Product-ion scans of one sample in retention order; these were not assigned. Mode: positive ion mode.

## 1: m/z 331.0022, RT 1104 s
98.9843;100  116.9949;6  174.9923;14  176.9894;25  252.9975;6

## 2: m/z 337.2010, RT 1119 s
133.1013;21  159.1171;21  171.1169;19  199.1121;21  217.1229;29  231.1380;19  245.1180;31  245.1545;36  259.1330;37  259.1689;30  263.1277;21  277.1432;28  277.1803;30  287.1644;38  305.1384;22  305.1752;46  319.1896;32  337.1987;100

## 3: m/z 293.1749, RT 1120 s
101.0598;7  121.1013;7  133.1011;8  173.0963;9  173.1324;7  191.1070;9  201.0916;8  215.1431;11  219.1023;7  219.1385;10  233.1171;11  233.1538;27  243.1384;8  247.1695;9  261.1134;10  261.1489;61  275.1645;14  293.1732;100

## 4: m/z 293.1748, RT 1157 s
141.0912;5  165.0912;100  233.1539;5  261.1489;12  275.1643;6  293.1726;88

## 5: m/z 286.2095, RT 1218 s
190.1675;13  200.1520;6  208.1779;15  218.1621;7  235.1697;6  236.1729;100  254.1838;9  272.1939;15

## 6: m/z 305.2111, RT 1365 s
91.0542;12  97.1012;11  105.0698;11  107.0854;12  109.1014;14  117.0699;15  119.0857;18  125.0962;14  129.0701;11  131.0858;19  143.0858;11  145.1014;24  147.0806;16  161.0963;13  175.1121;11  217.1591;14  273.1852;50  305.2093;100

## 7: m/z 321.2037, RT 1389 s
52.0705;5  89.0591;6  95.0857;7  150.0663;6  257.2664;5  287.3045;7  289.1799;10  289.2169;17  321.2038;100

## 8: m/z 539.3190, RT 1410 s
57.0234;7  118.8737;7  220.1754;7  267.7615;7  269.1475;7  339.1782;8  449.8838;8  479.2962;26  480.4927;7  539.3203;100

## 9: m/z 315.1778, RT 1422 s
55.0109;3  91.9013;4  111.9128;4  174.1453;3  216.0873;21  269.1744;4  315.1776;100

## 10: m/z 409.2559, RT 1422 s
99.0134;4  133.9616;4  216.1324;10  216.1449;12  352.9226;5  353.3306;4  399.7594;4  409.2560;100

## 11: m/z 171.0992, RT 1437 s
69.0701;8  83.0855;7  89.0709;8  93.0700;4  97.0646;3  111.0440;3  111.0805;8  111.1171;3  125.0964;5  151.1962;3  153.0910;6  153.1279;3  154.0860;3  171.0994;100

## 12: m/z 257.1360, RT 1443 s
74.9082;5  101.0852;6  166.0696;7  178.1506;6  184.0781;7  230.8156;6  257.1364;100

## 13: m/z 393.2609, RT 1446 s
216.8385;10  292.8051;4  377.4238;4  393.2617;100

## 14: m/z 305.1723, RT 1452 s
125.9559;7  170.0014;6  189.9105;6  198.0004;6  305.1727;100

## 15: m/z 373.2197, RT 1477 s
52.9850;4  78.0770;4  216.9643;13  216.9771;10  308.8251;4  373.2193;100

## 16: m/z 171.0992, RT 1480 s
62.0581;3  82.9884;5  83.0857;9  89.0710;11  97.9744;4  100.8944;4  107.8701;4  111.0809;6  125.0963;5  153.1028;5  154.0866;7  171.0993;100

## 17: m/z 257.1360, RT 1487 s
72.0506;5  77.8984;6  81.0699;5  90.0928;5  217.0093;16  257.1365;100

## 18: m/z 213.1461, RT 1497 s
83.9102;3  213.1464;100

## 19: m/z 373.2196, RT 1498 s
78.0851;3  166.8679;4  221.0764;4  239.0108;3  260.7167;3  335.2550;8  348.1644;3  373.2198;100

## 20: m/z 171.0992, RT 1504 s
60.0232;5  69.0700;8  83.0856;13  89.0710;11  93.0698;5  95.0856;7  96.0760;5  97.1012;6  109.1010;6  111.0804;9  125.0965;5  128.1174;5  153.0910;9  153.1021;6  154.0862;9  157.0216;5  171.0993;100

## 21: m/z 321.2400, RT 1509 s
68.9518;6  78.0624;6  103.1267;6  127.9549;5  216.9207;25  257.8787;6  321.2405;100

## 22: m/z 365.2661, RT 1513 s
67.9664;5  90.0190;5  324.3773;6  365.2666;100

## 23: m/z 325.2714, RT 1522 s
91.9246;4  115.1131;4  202.1199;4  217.2062;15  325.2717;100

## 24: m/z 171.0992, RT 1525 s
65.9178;4  69.0700;9  72.0445;8  83.0856;10  89.0708;10  93.0700;6  111.0440;8  111.0807;11  125.0963;9  153.0912;9  154.0864;14  171.0994;100

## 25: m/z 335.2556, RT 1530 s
83.8651;6  168.1254;6  175.2261;6  176.9883;6  183.1193;6  218.8994;7  218.9093;10  314.8793;7  335.2558;100

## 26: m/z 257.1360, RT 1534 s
52.0018;4  63.9640;4  67.0244;4  74.8860;4  93.1210;5  108.9739;4  110.9137;4  168.1339;5  220.2647;4  227.8738;5  257.1365;100

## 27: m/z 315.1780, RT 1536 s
61.9958;3  86.0013;4  117.1124;3  162.8574;4  211.9837;3  219.2111;4  236.1684;4  265.9672;3  315.1781;100

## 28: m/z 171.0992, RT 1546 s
55.0545;4  65.0117;3  69.0700;8  83.0856;8  89.0051;5  89.0710;9  92.9230;4  95.0857;5  97.1011;4  111.0806;5  111.1163;4  139.0760;4  141.8364;4  153.0914;10  153.1270;4  154.0860;9  171.0992;100

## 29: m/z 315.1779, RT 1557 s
52.9645;4  54.9497;3  101.0601;3  135.1177;4  217.7471;12  301.2391;4  315.1782;100

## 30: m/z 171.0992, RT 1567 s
69.0702;10  81.9892;4  83.0856;8  89.0710;5  93.0701;7  107.0857;6  111.0443;5  111.0803;6  125.0965;6  135.1172;7  153.0913;9  171.0994;100

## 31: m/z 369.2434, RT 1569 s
79.0186;5  97.9413;5  105.1346;5  207.7939;5  208.8448;5  212.2078;4  215.1751;4  218.8521;4  240.2279;5  290.2477;5  369.2436;100

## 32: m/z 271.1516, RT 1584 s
61.9106;5  86.0072;7  168.1516;6  215.1152;51  252.7845;6  256.0327;8  271.1523;100

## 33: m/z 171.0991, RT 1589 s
55.0545;5  61.9362;3  69.0700;10  83.0856;12  89.0713;5  107.0854;8  111.0441;5  111.0807;7  125.0963;7  135.0806;6  153.0916;9  171.0993;100

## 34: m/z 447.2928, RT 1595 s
91.9124;4  149.0234;11  179.8966;5  185.0454;5  216.8125;9  216.8250;17  233.1659;5  319.3434;5  331.7870;5  447.2923;100

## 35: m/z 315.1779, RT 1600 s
125.8441;3  139.0332;3  151.8266;3  185.2213;3  209.9843;3  219.7818;3  315.1780;100

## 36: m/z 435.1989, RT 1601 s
154.8650;7  157.0847;6  178.9201;6  217.2684;9  321.6534;6  355.1709;30  357.1845;20  387.1955;24  422.3289;6  435.1990;100

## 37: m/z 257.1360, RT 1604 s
50.0008;5  93.8882;5  101.8671;5  180.8067;5  184.8914;5  190.0417;6  223.0512;5  257.1364;100

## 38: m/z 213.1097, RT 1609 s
93.0699;7  153.0906;9  163.8343;7  213.1102;100

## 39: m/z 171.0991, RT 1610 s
69.0700;6  83.0857;10  89.0711;9  91.9029;5  91.9389;4  97.0648;5  111.0440;6  111.0806;7  125.0965;6  125.1323;5  135.0803;5  135.1174;5  153.0911;12  153.1274;5  171.0994;100

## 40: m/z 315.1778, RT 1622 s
87.9475;3  230.8898;3  303.1005;3  315.1780;100

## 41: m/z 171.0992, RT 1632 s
66.9141;4  69.0699;7  83.0855;4  89.0711;9  93.0700;7  110.1048;4  111.0801;5  119.8998;4  125.0961;5  153.0912;8  171.0994;100

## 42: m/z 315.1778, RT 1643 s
89.1037;3  109.0097;3  134.8657;3  143.9786;3  178.0544;4  215.8316;20  315.1780;100

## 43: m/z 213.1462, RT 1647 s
87.9324;3  100.8493;3  121.1014;3  125.1531;3  213.1464;100

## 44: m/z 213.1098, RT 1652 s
139.1131;6  153.0910;8  180.1766;7  213.1100;100

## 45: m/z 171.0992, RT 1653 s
65.9989;3  69.0699;8  79.0544;5  83.0855;7  87.0787;4  89.0710;6  90.9382;4  93.0700;4  95.0093;4  107.0855;8  111.0805;8  111.1163;4  125.1528;6  171.0992;100

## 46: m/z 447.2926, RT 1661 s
71.9761;4  149.0236;11  447.2932;100

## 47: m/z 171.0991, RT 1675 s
56.0562;4  67.9356;5  69.0701;7  77.1080;5  83.0854;10  89.0712;11  109.1009;5  111.0440;5  111.0804;7  125.0967;7  139.0755;6  153.0912;9  153.1275;7  171.0992;100

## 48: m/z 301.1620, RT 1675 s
203.1259;6  217.2780;21  280.9763;6  286.0475;8  301.1620;100

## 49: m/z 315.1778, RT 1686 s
146.1564;3  215.8348;18  315.1778;100

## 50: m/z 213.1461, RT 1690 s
54.0276;6  61.0459;5  68.9528;5  76.9907;5  119.0140;6  153.0912;7  160.1240;5  168.1340;6  206.1468;7  213.1463;100

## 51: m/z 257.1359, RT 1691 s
58.0349;4  83.0938;5  83.1031;4  97.9447;5  158.9627;5  257.1362;100

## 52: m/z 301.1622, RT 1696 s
128.0712;7  217.9822;20  258.9431;7  301.1623;100

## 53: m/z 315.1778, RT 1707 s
61.0786;4  80.0476;4  123.1214;4  164.8629;4  189.9001;4  191.8369;4  215.1864;27  247.9011;4  315.1780;100

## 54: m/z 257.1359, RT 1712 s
118.9924;5  135.9362;5  257.1362;100

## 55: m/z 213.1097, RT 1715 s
52.4747;7  74.0837;7  82.3257;7  91.5969;7  91.8170;8  106.6503;8  213.1102;100

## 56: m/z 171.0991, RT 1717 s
51.0573;6  69.0774;6  83.0855;7  89.0708;6  93.0700;10  111.0805;14  125.0961;12  151.9149;7  153.0910;13  154.0859;9  171.0993;100

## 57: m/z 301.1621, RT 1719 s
64.8914;5  138.9841;6  144.0310;6  144.1437;7  173.9632;6  255.1570;8  301.1621;100

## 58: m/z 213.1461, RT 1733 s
62.0467;3  106.0384;5  121.0810;5  140.8721;4  213.1464;100

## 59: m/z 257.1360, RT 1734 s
60.9983;5  66.9769;4  68.8811;5  71.8827;5  109.0476;6  257.1363;100

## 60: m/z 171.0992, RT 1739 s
69.0701;15  83.0854;11  89.0710;10  93.0700;8  107.0858;7  125.0961;14  153.1273;9  171.0993;100

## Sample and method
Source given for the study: environmental samples
This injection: material: algae extract 15% in marine DOM; extract: PPL solid-phase extraction; method: laboratory 24
Title: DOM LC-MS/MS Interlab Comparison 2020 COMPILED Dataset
